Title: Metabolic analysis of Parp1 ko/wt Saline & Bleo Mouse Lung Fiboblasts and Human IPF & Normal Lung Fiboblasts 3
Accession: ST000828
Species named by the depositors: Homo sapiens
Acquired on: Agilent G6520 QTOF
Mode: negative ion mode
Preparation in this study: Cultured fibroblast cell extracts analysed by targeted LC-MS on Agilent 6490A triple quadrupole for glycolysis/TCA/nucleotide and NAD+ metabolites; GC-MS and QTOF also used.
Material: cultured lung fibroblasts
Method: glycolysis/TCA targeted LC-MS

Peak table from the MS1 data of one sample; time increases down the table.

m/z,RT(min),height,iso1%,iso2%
313.910,26.25,6.4e2,-,-
241.215,26.25,5.4e2,-,-
325.017,26.27,6.5e2,-,-
212.929,26.27,6.5e2,-,-
134.896,26.28,5.8e2,-,-
194.904,26.30,9.3e2,-,-
984.001,26.30,9.2e2,-,-
287.912,26.30,6.1e2,-,-
1005.960,26.32,6.4e2,-,-
272.885,26.32,5.5e2,-,-
171.101,26.33,5.4e2,-,-
130.088,26.33,5.2e2,-,-
253.020,26.33,4.9e2,-,-
331.914,26.35,6.8e2,-,-
121.030,26.35,5.1e2,-,-
209.067,26.37,5.8e2,-,-
310.895,26.38,6.0e2,-,-
115.074,26.38,5.3e2,-,-
305.021,26.40,7.9e2,-,-
380.904,26.40,5.9e2,-,-
709.940,26.40,5.5e2,-,-
707.995,26.40,5.4e2,-,-
299.007,26.40,4.4e2,-,-
191.019,26.42,8.3e2,-,-
329.920,26.43,7.9e2,-,-
306.073,26.43,7.5e2,-,-
958.237,26.43,5.8e2,-,-
487.283,26.43,5.6e2,-,-
299.002,26.43,5.2e2,-,-
978.977,26.45,6.3e2,-,-
281.249,26.45,5.5e2,-,-
882.012,26.45,5.4e2,-,-
284.263,26.45,4.9e2,-,-
311.908,26.47,9.1e2,-,-
981.634,26.47,5.0e2,-,-
260.917,26.48,8.4e2,-,-
331.920,26.50,7.4e2,-,-
115.076,26.50,5.5e2,-,-
176.982,26.52,7.2e2,-,-
440.869,26.52,5.7e2,-,-
